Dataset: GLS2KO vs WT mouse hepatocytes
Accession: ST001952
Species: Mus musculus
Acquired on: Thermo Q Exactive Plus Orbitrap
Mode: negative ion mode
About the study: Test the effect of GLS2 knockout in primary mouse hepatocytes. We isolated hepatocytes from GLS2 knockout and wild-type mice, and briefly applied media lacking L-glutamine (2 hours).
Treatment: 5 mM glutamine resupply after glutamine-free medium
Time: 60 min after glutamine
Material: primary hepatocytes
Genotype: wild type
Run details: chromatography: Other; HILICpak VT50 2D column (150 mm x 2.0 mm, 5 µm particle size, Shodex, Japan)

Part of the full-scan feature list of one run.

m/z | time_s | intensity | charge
675.515 | 403 | 8.5e4 | -
127.602 | 403 | 6.7e4 | -
92.957 | 403 | 4.8e4 | -
622.547 | 404 | 2.2e5 | -
648.531 | 404 | 1.7e5 | -
589.572 | 404 | 1.6e5 | -
592.568 | 404 | 1.1e5 | -
853.386 | 404 | 5.9e4 | -
855.384 | 404 | 4.6e4 | -
134.049 | 405 | 3.0e5 | -
156.067 | 405 | 7.2e4 | -
92.941 | 405 | 5.4e4 | -
126.885 | 406 | 8.7e4 | -
794.428 | 408 | 3.1e5 | -
506.627 | 408 | 2.4e5 | -
448.668 | 408 | 2.3e5 | -
680.507 | 408 | 2.2e5 | 1
738.465 | 408 | 1.9e5 | -
650.527 | 408 | 1.6e5 | 1
649.529 | 408 | 1.3e5 | -
647.532 | 408 | 1.2e5 | -
624.544 | 408 | 1.1e5 | -
591.569 | 408 | 1.1e5 | -
765.448 | 408 | 1.1e5 | -
588.573 | 408 | 1.1e5 | -
566.584 | 408 | 1.1e5 | -
556.599 | 408 | 1.0e5 | -
732.473 | 408 | 9.4e4 | -
852.388 | 408 | 9.2e4 | -
740.462 | 408 | 8.7e4 | -
850.391 | 408 | 7.8e4 | -
856.382 | 408 | 7.4e4 | -
614.558 | 408 | 7.4e4 | -
709.486 | 408 | 7.3e4 | 1
822.408 | 408 | 6.3e4 | -
825.403 | 408 | 6.3e4 | -
708.488 | 408 | 6.2e4 | -
705.492 | 408 | 6.2e4 | -
684.500 | 408 | 5.1e4 | -
686.498 | 408 | 4.7e4 | -
558.596 | 408 | 3.4e5 | -
290.776 | 408 | 3.2e5 | -
117.019 | 408 | 2.9e5 | -
564.587 | 408 | 2.5e5 | -
796.425 | 408 | 2.4e5 | 1
674.516 | 408 | 1.4e5 | -
735.469 | 408 | 1.2e5 | -
126.885 | 408 | 1.1e5 | -
188.062 | 408 | 1.1e5 | -
126.925 | 408 | 1.0e5 | -
132.868 | 408 | 7.9e4 | -
706.490 | 408 | 7.6e4 | -
800.419 | 408 | 7.0e4 | -
793.429 | 408 | 5.9e4 | -
92.941 | 408 | 5.0e4 | -
158.051 | 408 | 4.6e4 | -
119.035 | 409 | 2.5e5 | -
72.993 | 409 | 2.1e5 | -
98.967 | 409 | 1.9e5 | -
196.843 | 409 | 1.1e5 | -
102.020 | 409 | 9.4e4 | -
146.046 | 409 | 9.3e4 | -
126.951 | 409 | 8.6e4 | -
126.214 | 409 | 8.3e4 | -
767.446 | 409 | 7.0e4 | 1
146.032 | 409 | 6.8e4 | -
130.051 | 410 | 5.6e4 | -
135.030 | 411 | 1.7e5 | -
88.004 | 411 | 1.2e5 | -
132.967 | 411 | 5.2e4 | -
113.108 | 412 | 1.4e5 | -
103.064 | 412 | 8.8e4 | -
162.913 | 414 | 2.2e5 | -
336.789 | 414 | 2.1e5 | -
222.868 | 414 | 1.5e5 | -
338.786 | 414 | 1.3e5 | -
218.104 | 414 | 1.0e5 | -
158.082 | 414 | 9.3e4 | -
198.840 | 414 | 6.6e4 | -
709.486 | 414 | 6.4e4 | -
392.750 | 414 | 6.4e4 | -
164.910 | 414 | 4.7e4 | -
101.024 | 415 | 1.4e5 | -
396.745 | 415 | 8.6e4 | -
95.020 | 415 | 4.5e4 | -
100.953 | 415 | 4.5e4 | -
127.254 | 415 | 4.3e4 | -
452.706 | 416 | 1.1e5 | -
142.051 | 416 | 7.4e4 | -
126.556 | 416 | 5.7e4 | -
113.108 | 417 | 1.5e5 | -
454.703 | 417 | 1.0e5 | -
186.077 | 417 | 5.8e4 | -
456.700 | 417 | 5.7e4 | -
129.019 | 417 | 5.5e4 | -
188.093 | 417 | 5.2e4 | -
398.742 | 417 | 5.2e4 | -
98.849 | 417 | 4.8e4 | -
74.940 | 419 | 3.0e5 | -
126.858 | 419 | 8.3e4 | -
